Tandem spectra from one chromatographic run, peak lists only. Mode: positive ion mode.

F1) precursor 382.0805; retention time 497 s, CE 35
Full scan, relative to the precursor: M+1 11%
363.869;6
313.946;100
313.057;19
312.071;5
292.021;7
178.014;34

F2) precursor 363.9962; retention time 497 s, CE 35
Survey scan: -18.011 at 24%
349.305;5
345.931;73
345.308;23
333.931;16
328.009;12
322.988;5
320.097;100
317.784;7
316.077;9
303.982;39
301.967;33
300.880;10
296.844;5
291.873;10
289.930;5
283.126;15
274.104;51
272.106;10
256.057;17
232.070;6
230.827;10
152.122;13

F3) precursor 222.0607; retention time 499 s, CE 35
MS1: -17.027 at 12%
204.834;21
203.926;10
187.057;100
169.043;9
152.183;8
112.980;7

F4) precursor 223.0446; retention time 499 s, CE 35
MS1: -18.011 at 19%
209.035;8
207.044;100
187.929;5
152.086;3

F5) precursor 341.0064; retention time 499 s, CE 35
326.129;9
325.009;100
323.041;24
322.041;27
318.026;4
299.896;61
299.130;9
295.079;57
294.352;12
285.149;5
280.890;4
250.924;5
189.053;8
178.151;3
175.047;16
171.120;4

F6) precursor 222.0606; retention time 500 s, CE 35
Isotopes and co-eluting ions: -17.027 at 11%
204.825;12
204.114;9
186.856;100
169.116;8
152.124;6
113.124;8

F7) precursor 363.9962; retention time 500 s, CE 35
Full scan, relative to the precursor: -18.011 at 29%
347.112;5
345.912;67
345.161;25
333.929;11
328.054;8
325.032;6
322.848;17
319.968;100
316.047;21
304.067;37
301.936;31
299.707;6
293.903;5
273.909;60
272.024;16
255.882;22
248.215;5
243.020;4
239.855;10
236.251;6
152.104;20
135.180;5

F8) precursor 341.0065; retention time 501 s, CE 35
326.083;4
325.046;100
324.331;5
323.093;35
322.121;31
309.154;3
304.745;8
299.904;71
296.867;9
294.930;62
287.029;5
284.171;4
280.874;4
278.956;5
269.136;5
251.000;11
249.035;4
188.999;9
174.975;15

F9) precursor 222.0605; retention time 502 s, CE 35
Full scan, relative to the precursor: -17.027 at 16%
204.867;14
204.145;13
186.905;100
169.046;10
152.069;10
112.986;8

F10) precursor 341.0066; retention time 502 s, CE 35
325.990;4
324.963;100
323.129;16
322.062;23
299.933;67
294.949;59
284.791;7
251.041;4
189.146;6
174.929;11

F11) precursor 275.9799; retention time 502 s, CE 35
267.064;12
258.002;76
257.248;24
249.284;8
247.960;41
234.732;49
229.920;98
219.820;16
218.249;6
214.117;15
212.264;9
210.050;10
206.225;6
203.948;25
203.114;100
201.970;12
188.104;6
187.065;6
185.863;16
170.149;11
164.110;7
151.093;15

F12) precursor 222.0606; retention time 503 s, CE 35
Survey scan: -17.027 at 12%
204.904;15
204.079;13
186.850;100
169.120;10
152.169;13
113.127;8

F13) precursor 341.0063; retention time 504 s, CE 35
326.134;4
324.954;100
323.091;31
322.210;22
317.144;4
304.696;3
299.960;96
296.802;10
295.112;62
286.963;4
285.195;7
280.941;5
279.167;3
269.182;5
254.107;5
251.036;8
175.026;13
171.069;4

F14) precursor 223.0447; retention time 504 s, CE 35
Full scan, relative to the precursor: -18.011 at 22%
209.013;9
207.049;100
187.975;4
152.150;5

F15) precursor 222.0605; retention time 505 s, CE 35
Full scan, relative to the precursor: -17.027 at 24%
204.831;16
203.951;9
186.863;100
169.008;9
152.112;10
113.114;7

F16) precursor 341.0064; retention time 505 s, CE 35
326.122;8
324.963;100
323.039;32
322.122;26
312.256;3
305.168;5
299.870;89
296.800;5
294.997;63
294.322;10
281.142;3
278.896;4
277.024;4
188.993;5
175.003;5

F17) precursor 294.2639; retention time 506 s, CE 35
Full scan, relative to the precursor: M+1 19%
275.952;4
263.912;6
250.065;12
249.002;100
233.031;7
232.043;4

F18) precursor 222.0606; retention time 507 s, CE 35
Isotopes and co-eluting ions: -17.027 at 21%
204.932;17
204.042;11
186.915;100
169.087;8
152.131;14
113.029;11

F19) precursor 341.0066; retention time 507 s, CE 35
326.004;8
325.004;79
323.105;22
322.162;20
318.038;4
304.741;4
299.886;100
297.032;9
295.024;61
287.065;6
285.255;3
280.801;5
251.057;4
221.057;4
188.952;8
174.931;8

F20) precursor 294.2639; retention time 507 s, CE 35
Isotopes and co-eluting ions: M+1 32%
276.936;4
276.096;4
264.003;17
250.032;17
249.114;100
231.749;4
173.029;3

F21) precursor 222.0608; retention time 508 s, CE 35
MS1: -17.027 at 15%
204.875;17
204.007;12
186.852;100
169.057;9
152.102;15
113.131;8

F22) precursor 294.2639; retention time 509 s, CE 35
276.069;4
263.921;4
250.003;5
249.027;100

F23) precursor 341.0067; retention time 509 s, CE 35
326.057;7
324.989;82
323.014;24
322.147;19
317.914;5
317.052;3
305.076;6
299.880;100
295.016;73
285.159;3
249.172;3
189.097;10
174.898;6

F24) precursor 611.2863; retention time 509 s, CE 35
593.300;5
579.302;7
578.291;31
450.240;21
449.215;98
448.250;38
437.193;12
436.196;7
435.171;3
399.237;17
398.219;100
397.222;40
369.218;9
368.160;5
367.225;4
366.209;7
365.318;6
337.199;3
237.165;3
236.184;5
196.171;8
195.038;12

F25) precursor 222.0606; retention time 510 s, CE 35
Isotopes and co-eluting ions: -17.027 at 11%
205.031;14
204.135;15
187.005;100
169.083;9
152.134;12
113.096;8

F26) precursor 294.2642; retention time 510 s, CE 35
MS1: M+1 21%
276.064;5
263.982;6
249.933;10
248.972;100
233.073;4

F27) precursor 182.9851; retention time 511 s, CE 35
141.986;100

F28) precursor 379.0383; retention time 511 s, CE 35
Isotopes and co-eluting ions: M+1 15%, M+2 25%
310.967;100
310.053;39

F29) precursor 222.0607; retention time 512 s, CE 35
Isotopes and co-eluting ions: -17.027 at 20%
204.978;14
204.087;10
186.817;100
169.020;8
152.149;16
113.092;7

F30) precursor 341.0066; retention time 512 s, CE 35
325.910;5
325.002;77
323.103;25
322.098;14
319.884;5
312.896;5
311.900;4
309.202;3
305.140;3
304.320;7
299.827;100
294.945;71
293.011;4
280.851;3
278.919;5
253.043;3
251.030;5
248.811;5
221.015;4
188.945;4
174.949;5

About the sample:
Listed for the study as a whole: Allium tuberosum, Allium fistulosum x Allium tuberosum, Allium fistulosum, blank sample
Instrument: LTQ-FT (Thermo Fisher Scientific)
Sample: organism: Allium tuberosum; tissue: leaf; cultivar: Kinumidori
Project: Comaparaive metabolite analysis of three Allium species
